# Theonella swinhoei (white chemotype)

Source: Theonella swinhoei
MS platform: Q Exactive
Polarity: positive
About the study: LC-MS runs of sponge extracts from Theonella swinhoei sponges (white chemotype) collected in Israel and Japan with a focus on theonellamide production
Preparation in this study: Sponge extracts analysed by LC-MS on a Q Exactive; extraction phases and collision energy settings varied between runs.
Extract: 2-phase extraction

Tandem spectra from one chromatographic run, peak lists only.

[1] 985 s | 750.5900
184.0735:999 185.0767:87 562.5156:190 750.5824:149

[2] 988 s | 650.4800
92.0908:96 93.0706:32 95.0863:40 109.1015:43 121.1012:39 133.0862:219 135.0423:40 161.1336:41 177.1114:65 184.0735:116 305.2448:51 307.2628:288 309.2790:999 310.2832:201 323.2581:69 455.7879:32 493.4619:43 537.5231:64 550.5585:276 551.5563:257 552.5502:57

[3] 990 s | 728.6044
60.0453:50 71.0860:32 86.0972:46 184.0736:999 185.0772:51 195.0033:63 270.2797:91 522.5246:221 523.5264:72 548.5410:326 549.5428:135 550.5565:94 551.5600:54 575.5042:138 576.5040:53

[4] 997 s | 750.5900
184.0737:999 185.0775:106 562.5197:96 750.5919:122

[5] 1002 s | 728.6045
60.0452:40 71.0864:36 81.0705:44 95.0862:33 109.1016:35 184.0736:999 185.0771:34 270.2794:63 278.2840:30 296.2954:46 298.3105:30 309.2786:34 522.5250:189 523.5277:52 548.5406:268 549.5432:113 550.5559:136 551.5585:43 575.5045:185 576.5065:87

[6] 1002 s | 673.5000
95.0865:70 105.9980:47 107.0860:47 109.1023:57 133.0861:197 177.1125:63 184.0737:67 283.2638:56 307.2641:316 309.2787:999 310.2825:312 323.2572:183 403.2434:51 421.9123:60 425.3532:50 569.4016:57

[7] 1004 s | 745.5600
184.0737:999 185.0774:54 195.0033:34 311.2583:118 313.2736:139 549.4875:82

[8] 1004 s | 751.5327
184.0736:999 185.0780:143 186.0775:33 309.2782:78 497.3093:115 562.5198:175 563.5164:95 751.5271:337

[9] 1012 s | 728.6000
60.0452:39 71.0864:43 81.0708:35 85.1019:31 95.0861:45 109.1018:38 184.0737:999 251.2372:31 270.2792:56 278.2851:36 296.2954:35 298.3098:31 309.2791:38 314.3066:37 522.5242:136 537.5204:31 548.5411:280 549.5457:129 550.5552:221 575.5045:253

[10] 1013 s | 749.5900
184.0736:999 185.0771:107 313.2727:48 314.2756:34

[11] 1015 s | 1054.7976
227.2010:999 228.2048:130 255.2322:52 289.1859:37 307.9247:39 309.2783:540 310.2831:73 358.9636:34

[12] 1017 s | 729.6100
58.0660:32 81.0709:40 83.0861:35 95.0860:43 184.0736:999 185.0771:32 195.0030:42 251.2368:30 270.2787:46 298.3108:36 309.2788:58 522.5251:80 523.5311:34 548.5410:167 549.5430:83 550.5552:192 551.5591:73 575.5045:219 576.5082:85

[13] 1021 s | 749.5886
184.0736:999 185.0770:100 497.3086:52

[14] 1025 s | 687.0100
95.0862:68 133.0862:112 177.1119:30 307.2636:193 308.2671:35 309.2791:999 310.2822:203

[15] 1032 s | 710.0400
115.0871:274 133.0861:93 184.0740:294 185.0769:59 299.2597:72 307.2633:180 309.2790:999 310.2811:169 379.3325:72 419.3633:59 536.5412:300 537.5294:484 538.5310:144 539.5292:32

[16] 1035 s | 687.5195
95.0861:74 109.1016:42 133.0860:96 177.1131:41 184.0740:48 307.2632:207 308.2678:56 309.2791:999 310.2823:241

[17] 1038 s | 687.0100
95.0861:63 97.1018:37 109.1017:31 123.1170:31 133.0859:95 177.1126:37 307.2640:138 308.2675:31 309.2787:999 310.2823:245 685.4331:38

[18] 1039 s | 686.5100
95.0863:44 97.1019:34 109.1017:32 133.0864:102 177.1126:40 184.0733:31 307.2632:177 308.2660:45 309.2789:999 310.2829:209 311.2880:31 627.4333:35

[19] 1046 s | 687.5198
95.0863:61 97.1016:44 109.1017:46 111.1172:38 123.1170:35 133.0861:115 177.1123:34 184.0732:35 307.2630:97 308.2665:31 309.2790:999 310.2826:240 311.2865:32 431.3024:49 523.5088:102 549.4891:42

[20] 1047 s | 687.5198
95.0862:50 97.1017:30 109.1016:34 133.0860:87 177.1126:33 307.2625:103 308.2648:47 309.2789:999 310.2821:211 685.4363:31

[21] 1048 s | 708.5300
109.1015:37 115.0871:312 133.0861:114 177.1117:30 184.0736:483 185.0763:36 307.2635:105 308.2656:43 309.2790:999 310.2823:217 311.2860:37 377.3161:35 379.3326:79 395.3242:30 397.3406:44 419.3643:51 437.3712:32 536.5396:213 537.5286:274 538.5323:92

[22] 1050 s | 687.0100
95.0862:45 109.1018:32 133.0863:112 177.1127:38 307.2639:112 308.2668:33 309.2789:999 310.2821:229 685.4391:39

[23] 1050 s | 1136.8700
95.0862:40 307.2636:161 308.2667:47 309.2789:999 310.2821:226

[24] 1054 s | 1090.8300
81.0707:36 92.0917:49 95.0860:54 307.2634:327 308.2671:84 309.2790:999 310.2831:104

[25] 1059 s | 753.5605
109.1017:39 133.0863:86 184.0737:344 185.0764:31 307.2633:38 309.2791:999 310.2832:209 327.2901:94 497.3089:71 549.5210:68 563.5078:72 565.5157:701 566.5198:251 695.5015:164 696.4992:81 751.5321:533

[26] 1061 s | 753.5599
109.1016:32 111.1170:32 133.0861:105 146.9820:32 184.0738:407 307.2639:66 309.2787:999 310.2814:221 313.2747:66 498.3089:30 563.5034:70 564.5043:35 565.5171:678 566.5192:299 576.5714:134 695.5003:188 696.5026:65 751.5320:302

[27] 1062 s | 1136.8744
109.1016:32 307.2633:114 308.2676:34 309.2789:999 310.2823:220

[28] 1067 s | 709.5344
115.0871:294 133.0862:78 184.0735:45 307.2632:52 309.2789:999 310.2820:210 379.3326:81 397.3436:50 419.3643:80 437.3715:32 536.5411:113 537.5286:176 538.5283:76

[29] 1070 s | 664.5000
95.0862:31 115.0870:74 133.0861:88 177.1120:31 307.2636:78 309.2788:999 310.2823:209 351.3004:47 353.3065:30 369.3110:34 495.2656:123 496.2686:45 523.4713:38 551.3303:105 552.3307:48 607.3922:47

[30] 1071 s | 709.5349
115.0871:338 133.0856:79 177.1117:33 184.0733:60 307.2630:52 309.2790:999 310.2827:246 311.2869:41 353.3034:31 379.3313:106 397.3437:67 419.3631:76 437.3760:43 536.5413:131 537.5279:223 538.5316:79

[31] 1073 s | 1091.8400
307.2630:153 308.2663:42 309.2786:999 310.2820:161

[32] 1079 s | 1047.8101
307.2633:131 308.2672:36 309.2790:999 310.2824:173

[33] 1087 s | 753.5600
109.1018:31 133.0859:102 184.0735:217 185.0773:30 309.2790:999 310.2821:236 311.2923:49 313.2740:47 327.2893:110 495.4780:32 497.3077:31 563.5067:34 565.5154:914 566.5178:352 695.4949:83 751.5285:138

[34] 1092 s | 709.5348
115.0871:440 133.0856:65 307.2615:31 309.2789:999 310.2821:234 311.2878:41 379.3325:152 380.3261:32 397.3412:75 419.3635:105 420.3573:32 437.3756:55 523.4664:81 536.5414:136 537.5278:204 538.5318:81

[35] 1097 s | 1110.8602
92.0917:74 283.2634:999 284.2676:206 309.2789:846 310.2824:173

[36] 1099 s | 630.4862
89.0604:159 95.0864:49 97.1017:34 109.1021:35 117.0913:46 123.1174:40 133.0862:177 177.1132:30 278.2859:34 283.2635:999 284.2664:217 309.2791:770 310.2824:195 311.2902:36 545.3936:41 561.2131:36 628.6239:356

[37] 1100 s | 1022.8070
283.2633:999 284.2667:202 307.2636:62 309.2791:825 310.2838:188

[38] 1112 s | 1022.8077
283.2632:999 284.2664:217 309.2787:762 310.2837:183

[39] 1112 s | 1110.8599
283.2633:999 284.2666:193 309.2789:834 310.2827:185

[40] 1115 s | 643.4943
89.0604:61 133.0862:76 309.2789:999 310.2822:219 311.2912:60 641.6357:115
